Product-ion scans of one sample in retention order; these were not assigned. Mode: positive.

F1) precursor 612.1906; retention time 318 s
m/z        intensità
---------------------
281.0508   1000
355.0688   840
297.0815   563
223.0627   270
595.1368   241
207.0312   147
299.0609   86
373.0789   77
371.1004   64
266.9989   62

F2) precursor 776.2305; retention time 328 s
m/z        intensità
---------------------
776.2300   1000
355.0699   478
371.1011   472
445.1195   267
429.0883   253
281.0511   218
341.0171   195
741.1921   194
503.1051   190
266.9987   81

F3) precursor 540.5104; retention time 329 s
m/z        intensità
---------------------
540.5172   1000
59.0630    206
413.2768   72
523.3517   65
327.1922   47
88.1169    20
99.0805    14
177.1207   9
89.0654    7

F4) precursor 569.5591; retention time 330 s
m/z        intensità
---------------------
88.1137    1000
569.5507   925
552.2940   683
327.2891   657
155.0122   633
464.4638   626
551.3010   512
509.2729   328
464.4334   313
431.1904   302

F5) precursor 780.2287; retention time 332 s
m/z        intensità
---------------------
780.2260   1000
745.1876   156
357.0687   139
373.0983   133
447.1192   71
356.0703   65
431.0869   63
355.0706   59
371.1000   57
372.1011   55

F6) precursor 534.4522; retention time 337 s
m/z        intensità
---------------------
534.4485   1000
88.1129    750
439.1223   147
397.0507   135
143.1159   74
517.2177   63
517.3915   63
517.2372   56
474.2884   48
427.0954   46

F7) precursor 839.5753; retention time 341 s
m/z        intensità
---------------------
579.5338   1000
839.5737   198
822.5494   112
449.3600   55

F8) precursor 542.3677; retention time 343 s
m/z        intensità
---------------------
507.3341   1000
542.3715   827
225.0069   361
525.3465   203
235.0273   171
525.4144   112
222.9864   79
253.0323   73
196.9747   64
477.2864   63

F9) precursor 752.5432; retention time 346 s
m/z        intensità
---------------------
752.5399   1000
579.5308   115
671.2438   64
735.5553   43
653.4206   40
690.8550   36
119.0880   30
100.1148   26
630.7852   23
361.2334   21

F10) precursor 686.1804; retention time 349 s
m/z        intensità
---------------------
686.1808   1000
355.0688   724
371.1005   574
281.0510   171
429.0878   112
267.0001   102
341.0153   91
223.0640   74
445.1168   63
297.0830   48

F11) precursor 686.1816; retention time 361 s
m/z        intensità
---------------------
355.0686   1000
686.1790   965
371.1003   818
281.0504   213
266.9979   155
429.0893   83
223.0632   82
297.0807   72
207.0310   43
373.0818   38

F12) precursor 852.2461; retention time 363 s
m/z        intensità
---------------------
852.2480   1000
355.0692   156
817.2085   137
357.0685   126
371.1012   109
373.0987   84
356.0706   78
447.1178   71
372.1046   68
281.0500   61

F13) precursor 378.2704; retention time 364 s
m/z        intensità
---------------------
378.2755   1000
279.0954   823
257.9666   508
256.9698   404
295.1715   229
369.2629   194
162.9457   167
318.0228   153
284.9771   145
256.9561   135

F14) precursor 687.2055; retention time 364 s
m/z        intensità
---------------------
356.0699   1000
355.0686   843
372.1009   797
371.0998   644
281.0496   288
282.0512   224
266.9995   141
223.0631   138
430.0905   132
297.0819   103

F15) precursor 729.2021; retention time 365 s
m/z        intensità
---------------------
729.2101   1000
717.5909   903
718.5923   811
184.0738   622
681.5063   354
680.4989   354
556.5031   168
557.5042   154
699.5425   139
59.0626    120

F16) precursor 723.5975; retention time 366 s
m/z        intensità
---------------------
723.5958   1000
664.5211   256
540.5289   127
534.5177   19
510.5149   16

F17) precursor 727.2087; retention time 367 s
m/z        intensità
---------------------
727.2032   1000
59.0625    134
682.4612   91
682.4854   57
119.0805   25
682.5067   12

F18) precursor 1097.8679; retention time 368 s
m/z        intensità
---------------------
739.5665   1000
1097.8597  631
680.4945   146
556.5004   51

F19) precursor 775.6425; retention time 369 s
m/z        intensità
---------------------
717.5881   1000
184.0731   234
775.6408   159

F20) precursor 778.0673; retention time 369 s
m/z        intensità
---------------------
719.5927   1000
778.0594   374
718.5888   231
748.0510   226
739.5959   222
739.5641   193
184.0738   131
185.0792   71
747.5366   69
740.5851   62

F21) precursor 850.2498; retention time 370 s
m/z        intensità
---------------------
850.2485   1000
355.0699   516
371.1004   383
445.1193   229
429.0880   201
815.2120   201
341.0177   146
281.0504   130
503.1058   72
266.9988   65

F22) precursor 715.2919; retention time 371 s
m/z        intensità
---------------------
430.0863   1000
184.0739   454

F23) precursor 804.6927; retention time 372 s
m/z        intensità
---------------------
717.5887   1000
184.0728   224
414.2705   149
413.2649   145
804.6945   50

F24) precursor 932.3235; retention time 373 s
m/z        intensità
---------------------
932.3292   1000
100.1117   91
737.0565   81
608.9843   55
759.0806   37
747.0724   31
759.0988   27
670.9977   25
872.5185   19
737.0836   18

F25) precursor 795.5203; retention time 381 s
m/z        intensità
---------------------
579.5334   1000
778.5558   151

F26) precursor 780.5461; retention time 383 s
m/z        intensità
---------------------
780.5504   1000
581.5402   238
721.4766   122
597.4833   81
580.5369   57
579.5352   36
575.5004   22

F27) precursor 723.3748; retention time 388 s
m/z        intensità
---------------------
663.4417   1000
100.1145   824
628.0731   701
664.5273   601
540.5182   433
510.5068   281
249.2643   98

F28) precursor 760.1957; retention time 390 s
m/z        intensità
---------------------
760.2007   1000
371.1038   388
355.0681   367
429.0911   170
445.1183   160
281.0498   75
266.9983   70
341.0114   54
579.5338   53
223.0616   38

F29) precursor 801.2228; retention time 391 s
m/z        intensità
---------------------
801.2329   1000
771.0255   162
59.0606    84
393.2997   58
741.3979   40
59.0685    34

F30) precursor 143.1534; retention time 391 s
m/z        intensità
---------------------
143.1541   1000
101.1077   206
59.0642    118
83.0496    108
84.0845    49
125.1095   45
71.0658    30
102.0920   23
101.0098   23

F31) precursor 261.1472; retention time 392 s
m/z        intensità
---------------------
141.0390   1000
201.1008   746
201.0577   746
98.9731    628
88.1109    395
99.9767    316
140.9631   312
140.0042   125
109.1051   110
101.0125   106

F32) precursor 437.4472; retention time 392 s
m/z        intensità
---------------------
392.2901   1000
149.0235   845
88.1128    755
437.4458   482
256.9557   311
392.2774   302
279.1649   260
150.0300   258
280.1587   255
167.0341   249

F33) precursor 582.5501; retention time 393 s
m/z        intensità
---------------------
582.5563   1000
564.4550   82
203.1757   74
100.1095   52
59.0668    27
98.0991    26

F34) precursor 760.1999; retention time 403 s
m/z        intensità
---------------------
760.2003   1000
371.1014   559
355.0706   500
445.1192   224
429.0884   205
341.0186   129
281.0509   112
266.9993   82
223.0634   62
297.0809   30

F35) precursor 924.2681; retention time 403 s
m/z        intensità
---------------------
924.2679   1000
355.0700   405
371.1013   392
429.0885   347
445.1199   252
889.2325   217
341.0180   141
281.0508   104
503.1067   55
266.9992   54

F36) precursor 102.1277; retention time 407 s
m/z        intensità
---------------------
102.1291   1000
60.0475    509
60.0841    345
58.0682    28

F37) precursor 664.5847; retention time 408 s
m/z        intensità
---------------------
664.5784   1000
102.1276   251
629.5381   122
647.4334   80
629.5143   73
646.5541   42
647.5468   33
606.4413   32
647.5295   19
577.4285   13

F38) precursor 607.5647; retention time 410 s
m/z        intensità
---------------------
607.5646   1000
495.2651   159
551.3298   65
439.1971   51
217.1041   21
383.1394   20
508.1617   15
253.2598   13
281.2814   12
132.1388   8

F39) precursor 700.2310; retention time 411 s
m/z        intensità
---------------------
700.2324   1000
602.5132   609
580.5374   571
355.0667   377
371.1006   344
429.0887   193
281.0482   159
341.0152   152
445.1188   139
266.9986   76

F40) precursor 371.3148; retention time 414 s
m/z        intensità
---------------------
59.0629    1000
88.1125    535
129.0552   437
311.1859   343
111.0426   239
147.0658   236
268.2638   152
55.0585    138
259.2011   134
111.0475   98

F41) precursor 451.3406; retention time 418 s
m/z        intensità
---------------------
59.0621    1000
352.3547   777
102.1287   620
60.0846    344
88.1099    333
270.9382   243
60.0682    206
366.1159   170

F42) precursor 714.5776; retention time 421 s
m/z        intensità
---------------------
714.5815   1000
654.4824   925
551.5034   908
441.3262   340
574.5077   212
574.5307   165
653.4794   164
313.2769   107
441.3126   88
324.3349   80

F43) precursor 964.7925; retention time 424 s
m/z        intensità
---------------------
574.5154   1000
964.7903   472
413.2653   183

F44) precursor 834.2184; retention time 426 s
m/z        intensità
---------------------
834.2172   1000
355.0698   302
371.1005   266
445.1190   162
281.0542   93
429.0828   92
341.0192   90
429.0982   74
223.0621   51
266.9977   51

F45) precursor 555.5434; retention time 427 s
m/z        intensità
---------------------
537.5327   1000
265.2715   319
555.5458   274
266.2735   223
264.2679   150
519.5294   80
267.2772   73
535.5279   55
283.2805   46
507.5206   41

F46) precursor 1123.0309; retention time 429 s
m/z        intensità
---------------------
1123.0369  1000
847.2708   745
575.5266   129
847.7988   111
576.5306   110
847.7598   89
847.2983   86
571.5184   82
784.5936   64
574.5070   55

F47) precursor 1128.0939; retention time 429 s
m/z        intensità
---------------------
575.5201   1000
574.5169   588
576.5233   577

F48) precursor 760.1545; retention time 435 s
m/z        intensità
---------------------
579.5317   1000
492.3498   448
739.0234   254
445.1953   197
355.0743   78
283.0530   70
184.0691   56
253.2508   33

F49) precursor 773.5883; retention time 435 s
m/z        intensità
---------------------
762.5952   1000
773.5836   260
184.0746   209
725.5102   145
601.5177   115
763.6003   64
579.5310   51

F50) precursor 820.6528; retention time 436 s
m/z        intensità
---------------------
762.5994   1000
820.6525   210
184.0734   122

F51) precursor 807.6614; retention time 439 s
m/z        intensità
---------------------
579.5334   1000
807.6538   951
720.5497   730
748.5594   50
762.6086   38

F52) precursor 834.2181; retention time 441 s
m/z        intensità
---------------------
834.2191   1000
371.1008   355
355.0694   318
445.1195   165
429.0886   135
281.0498   89
341.0172   75
266.9982   42
223.0628   40
297.0810   28

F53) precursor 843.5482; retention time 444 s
m/z        intensità
---------------------
843.5410   1000
785.5900   457
726.5173   98
602.5224   46
780.4875   28
784.5919   27
580.5344   26
725.5115   24
737.4318   14

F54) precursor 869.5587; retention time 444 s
m/z        intensità
---------------------
869.5586   1000
784.5814   637
725.5077   117
601.5157   52
579.5347   24

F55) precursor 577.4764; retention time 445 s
m/z        intensità
---------------------
577.4719   1000
517.4702   719
413.2764   532
102.1267   52

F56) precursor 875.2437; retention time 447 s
m/z        intensità
---------------------
875.2476   1000
784.5841   113
59.0643    48
815.5055   43
815.5232   43
815.5809   35
815.4176   26
545.1639   21
492.3387   20
815.4006   9

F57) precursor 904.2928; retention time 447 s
m/z        intensità
---------------------
844.5800   1000
784.5710   728
860.6154   543
844.4783   397
785.5748   310
548.3069   228
88.1140    168
800.5455   165
844.6244   113
904.2798   59

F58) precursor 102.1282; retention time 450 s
m/z        intensità
---------------------
102.1291   1000
60.0472    449
60.0841    377
58.0688    27

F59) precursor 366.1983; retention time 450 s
m/z        intensità
---------------------
279.0930   1000
88.1132    430
366.1951   301
201.0421   65

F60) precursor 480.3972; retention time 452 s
m/z        intensità
---------------------
480.3932   1000
88.1127    896
89.1156    399
90.1196    38

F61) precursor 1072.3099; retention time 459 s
m/z        intensità
---------------------
1072.3047  1000
355.0695   210
371.1005   207
1037.2689  156
445.1191   156
429.0879   150
503.1064   74
281.0504   58
341.0169   55
519.1364   31

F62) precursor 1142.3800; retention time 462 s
m/z        intensità
---------------------
1142.3727  1000
1107.2827  156
88.1129    106
1082.5020  90
1080.4005  57
1020.5624  56
784.5656   49
1017.2578  42
969.0674   41
429.0823   36

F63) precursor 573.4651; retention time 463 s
m/z        intensità
---------------------
573.4608   1000
59.0620    177
556.4255   139
538.4971   65
413.2599   29
413.2842   28
412.3541   27
356.2827   25
538.3580   20
513.1589   20

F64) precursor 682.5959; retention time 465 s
m/z        intensità
---------------------
665.4589   1000
682.5934   351
609.3926   254
553.3327   120
497.2693   95
552.3306   71
100.1131   64
608.3902   46
441.2090   33

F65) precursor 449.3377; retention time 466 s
m/z        intensità
---------------------
449.3369   1000
59.0630    534
350.3333   19

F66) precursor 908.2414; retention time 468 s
m/z        intensità
---------------------
908.2358   1000
371.1007   272
355.0691   247
445.1181   193
429.0877   126
341.0174   90
281.0498   81
266.9985   33
519.1352   33
503.1058   25

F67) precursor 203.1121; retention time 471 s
m/z        intensità
---------------------
82.9997    1000
143.0571   843
101.0086   523
203.1126   400
186.0453   42
159.1191   39
102.1246   31
101.9464   31

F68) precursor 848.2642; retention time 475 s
m/z        intensità
---------------------
848.2678   1000
355.0695   274
371.0998   271
445.1216   181
429.0893   119
281.0507   83
519.1413   81
788.3805   78
341.0250   72
812.4625   64

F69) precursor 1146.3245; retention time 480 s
m/z        intensità
---------------------
1146.3253  1000
355.0706   185
371.1018   177
1111.2891  177
429.0895   162
445.1205   135
503.1078   60
341.0185   57
281.0515   54
519.1393   29

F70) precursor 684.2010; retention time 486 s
m/z        intensità
---------------------
684.2025   1000
429.0890   292
341.0186   198
355.0695   136
221.0843   55
281.0517   33
207.0326   30
266.9995   26
400.9857   24
147.0661   15

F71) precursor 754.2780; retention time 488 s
m/z        intensità
---------------------
754.2673   1000
88.1115    624
579.5485   88

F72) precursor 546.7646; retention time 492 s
m/z        intensità
---------------------
529.4557   1000
203.1101   591
259.1732   477
221.1185   353
475.4147   258
102.1268   240
88.1154    56

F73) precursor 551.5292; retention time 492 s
m/z        intensità
---------------------
478.4256   1000
422.3604   691
421.3611   442
477.4208   379
149.0594   208
534.4839   204
150.0625   203
420.3584   170
107.0498   134
151.0657   112

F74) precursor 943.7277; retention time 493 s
m/z        intensità
---------------------
413.2657   1000
943.7394   497
553.4585   292

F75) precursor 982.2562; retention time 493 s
m/z        intensità
---------------------
982.2573   1000
371.1010   218
355.0699   210
445.1205   145
429.0888   104
341.0162   83
281.0502   68
519.1376   29
266.9975   26
503.1093   24

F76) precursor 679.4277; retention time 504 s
m/z        intensità
---------------------
511.2410   1000
623.3577   371
567.3104   311
581.5406   100
399.1200   79
455.1867   67
455.1738   50
621.5155   45
662.3938   35

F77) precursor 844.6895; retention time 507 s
m/z        intensità
---------------------
827.6671   1000
844.6928   475
351.1346   249
407.1945   210
645.4668   203
243.0777   169
589.4026   100
219.1723   94
463.2593   60
784.4512   57

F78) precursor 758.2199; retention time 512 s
m/z        intensità
---------------------
758.2192   1000
281.0510   233
503.1066   174
429.0881   122
341.0177   106
415.0356   72
355.0695   71
221.0837   48
147.0652   28
207.0317   22

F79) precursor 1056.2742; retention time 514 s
m/z        intensità
---------------------
1056.2727  1000
371.1005   203
355.0691   153
445.1185   138
429.0871   96
341.0176   50
281.0498   40
519.1387   27
503.1042   21
266.9981   17

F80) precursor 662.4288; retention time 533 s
m/z        intensità
---------------------
525.2208   1000
602.2457   714
602.4034   476
591.1494   471
519.2528   442
645.4783   369
413.2754   296
354.8842   274
462.3545   261
383.3224   190

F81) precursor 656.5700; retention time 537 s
m/z        intensità
---------------------
439.3774   1000
591.3732   363
309.0485   264
383.3141   227
411.3448   222
495.4402   183
467.4104   172
621.4276   149
639.4338   96
621.5811   67

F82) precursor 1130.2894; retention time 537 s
m/z        intensità
---------------------
1130.2930  1000
371.1006   158
355.0694   106
445.1198   105
429.0883   72
341.0180   31
281.0508   27
519.1379   22
503.1062   19
266.9987   11

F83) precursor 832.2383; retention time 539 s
m/z        intensità
---------------------
832.2364   1000
355.0695   430
281.0509   164
221.0839   92
429.0883   91
503.1067   91
341.0176   61
415.0359   60
577.1245   43
266.9986   32

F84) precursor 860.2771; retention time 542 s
m/z        intensità
---------------------
860.2698   1000
800.4354   122
800.3929   24
737.4296   19
530.1831   11
738.4416   8
469.3099   7
554.1971   5

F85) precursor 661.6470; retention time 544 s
m/z        intensità
---------------------
626.6122   1000
360.3534   76
346.3362   55

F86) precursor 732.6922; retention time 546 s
m/z        intensità
---------------------
732.6986   1000
88.1134    148
547.3314   59
715.5253   16
177.1111   13
133.0860   13
647.5559   9
715.5756   7
715.6005   7
89.0629    6

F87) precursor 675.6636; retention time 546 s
m/z        intensità
---------------------
640.6263   1000
360.3514   217
675.6655   113

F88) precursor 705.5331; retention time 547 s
m/z        intensità
---------------------
705.5378   1000
435.2383   31
645.2974   23
645.2544   8

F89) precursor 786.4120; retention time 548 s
m/z        intensità
---------------------
786.4119   1000
680.6113   68
207.9974   54
601.5198   42
579.5291   23
699.4724   20
680.6528   20
603.5327   19
689.5134   15
681.6713   15

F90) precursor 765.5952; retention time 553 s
m/z        intensità
---------------------
765.5923   1000
680.6193   988
580.5370   172
683.6232   51
703.6080   41
664.6472   35

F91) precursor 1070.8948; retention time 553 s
m/z        intensità
---------------------
680.6190   1000
413.2653   883
1070.8956  717

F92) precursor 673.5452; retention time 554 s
m/z        intensità
---------------------
638.6144   1000
358.3394   173
640.6299   41
656.6218   32

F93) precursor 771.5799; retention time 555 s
m/z        intensità
---------------------
771.5803   1000
711.5642   219
352.2127   128
640.6299   92
431.2886   91
640.6111   42
114.0900   39
753.5805   39
114.0682   36
360.3469   20

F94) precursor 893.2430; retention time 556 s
m/z        intensità
---------------------
830.5198   1000
429.0966   431
575.3682   381
341.0094   366
827.6689   342
356.0756   150
355.0828   149
876.1680   117
88.1116    37

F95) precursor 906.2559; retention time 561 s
m/z        intensità
---------------------
906.2556   1000
429.0880   292
355.0697   204
341.0177   92
281.0509   72
221.0839   59
503.1066   30
889.2261   25
295.1029   22
415.0359   21

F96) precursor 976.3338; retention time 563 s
m/z        intensità
---------------------
976.3324   1000
88.1130    209
916.4453   22
911.4913   19
911.4586   9
88.0768    8

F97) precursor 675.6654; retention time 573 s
m/z        intensità
---------------------
640.6284   1000
675.6557   182
360.3516   157
658.6377   51

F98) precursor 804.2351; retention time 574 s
m/z        intensità
---------------------
413.2650   1000
414.2696   874
804.2327   225
355.0703   176
371.1032   138
611.8791   72
744.4615   63
281.0527   59
445.1217   54
500.6861   46

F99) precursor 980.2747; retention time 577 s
m/z        intensità
---------------------
980.2746   1000
429.0885   208
503.1073   181
355.0702   140
281.0510   138
341.0181   73
221.0843   62
415.0361   40
963.2504   35
295.1031   27

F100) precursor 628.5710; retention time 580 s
m/z        intensità
---------------------
411.3501   1000
467.4110   744
383.3141   609
439.3784   545
355.2742   96
439.4218   88
101.0628   75
611.4825   72
593.3965   71
127.1086   55

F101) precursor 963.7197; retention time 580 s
m/z        intensità
---------------------
963.7249   1000
291.2330   124
655.4866   116
347.2589   31
903.5835   14
928.8086   7
903.5366   7
291.2552   7
365.2661   6
165.1249   6

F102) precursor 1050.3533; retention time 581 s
m/z        intensità
---------------------
1050.3497  1000
88.1125    191
937.5629   58
990.4504   33
930.2944   26
997.6398   20
990.4087   20
969.4904   13
955.6050   13
997.5685   7

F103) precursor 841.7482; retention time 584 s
m/z        intensità
---------------------
841.7452   1000
355.0693   362
371.0992   296
764.5038   213
776.5369   199
281.0499   158
429.0883   132
794.5468   123
445.1199   117
341.0173   116

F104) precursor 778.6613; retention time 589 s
m/z        intensità
---------------------
743.6205   1000
778.6546   875
473.3294   306
221.0480   191
725.6089   93
761.6320   87
461.2943   75
237.0432   35
713.5735   33
193.0155   32

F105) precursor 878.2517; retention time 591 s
m/z        intensità
---------------------
878.2505   1000
355.0689   723
371.1007   604
429.0880   330
445.1183   326
281.0505   315
341.0150   263
297.0834   126
223.0633   112
267.0004   110

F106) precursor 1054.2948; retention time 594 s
m/z        intensità
---------------------
1054.2939  1000
355.0701   190
429.0889   114
503.1072   101
281.0515   89
221.0843   53
1037.2683  41
341.0179   36
577.1256   30
415.0374   25

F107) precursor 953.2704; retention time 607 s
m/z        intensità
---------------------
953.2689   1000
355.0691   363
371.1010   294
429.0882   176
445.1190   142
281.0514   137
372.1031   115
341.0179   103
356.0688   99
430.0875   72

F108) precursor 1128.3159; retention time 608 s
m/z        intensità
---------------------
1128.3113  1000
429.0885   139
355.0701   123
503.1063   51
281.0508   49
1111.2850  44
221.0841   37
341.0178   26
295.1028   19
577.1224   17

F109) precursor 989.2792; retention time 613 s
m/z        intensità
---------------------
989.2822   1000
355.0687   434
371.0999   425
429.0869   233
445.1198   231
281.0507   141
341.0187   132
266.9974   72
503.1042   61
297.0808   46

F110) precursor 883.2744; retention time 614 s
m/z        intensità
---------------------
883.2726   1000
579.8168   194
578.8313   139
580.8259   110
581.8239   107
612.8893   90
580.8138   76
610.8666   75
578.8101   52
611.8957   43

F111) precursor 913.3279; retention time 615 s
m/z        intensità
---------------------
608.8596   1000
612.8848   770
609.8633   610
613.8901   419
607.8577   300
611.8794   173
610.8677   144

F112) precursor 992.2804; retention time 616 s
m/z        intensità
---------------------
907.2816   1000
371.1017   144
355.0727   132
907.2368   104
372.1034   96
429.0890   94
281.0499   82
373.1225   75
446.1256   64
283.0493   58

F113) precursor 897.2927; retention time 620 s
m/z        intensità
---------------------
897.2905   1000
593.8331   151
594.8461   144
592.8331   109
609.8613   105
610.8657   98
595.8461   98
608.8596   93
596.8528   62
611.8755   51

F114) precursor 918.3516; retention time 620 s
m/z        intensità
---------------------
918.3478   1000
613.8900   787
612.8853   126
614.8964   125

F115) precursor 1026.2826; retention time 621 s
m/z        intensità
---------------------
1026.2799  1000
925.3156   448
371.1030   291
355.0698   267
613.8931   192
941.2811   154
429.0901   149
281.0475   127
924.3157   121
445.1208   101

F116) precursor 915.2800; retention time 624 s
m/z        intensità
---------------------
611.8779   1000
610.8713   957
612.8842   727
613.8904   326
609.8657   141
614.8948   45

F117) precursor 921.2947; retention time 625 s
m/z        intensità
---------------------
921.3006   1000
615.8973   172
616.9001   151
614.8944   103
613.8898   33
632.8535   7
633.8596   7
612.8843   7
918.3633   6
611.8767   6

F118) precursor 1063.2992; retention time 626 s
m/z        intensità
---------------------
1063.2996  1000
1003.2770  992
923.3020   244
920.2920   237
355.0689   215
371.0990   184
445.1199   127
429.0835   118
921.3004   115
922.3178   87

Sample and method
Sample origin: Rattus norvegicus
Material: lipid standards
Method: RP LC-QTOF
Data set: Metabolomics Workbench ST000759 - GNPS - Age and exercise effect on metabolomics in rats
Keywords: Metabolomics Workbench, ST000759, MS analysis
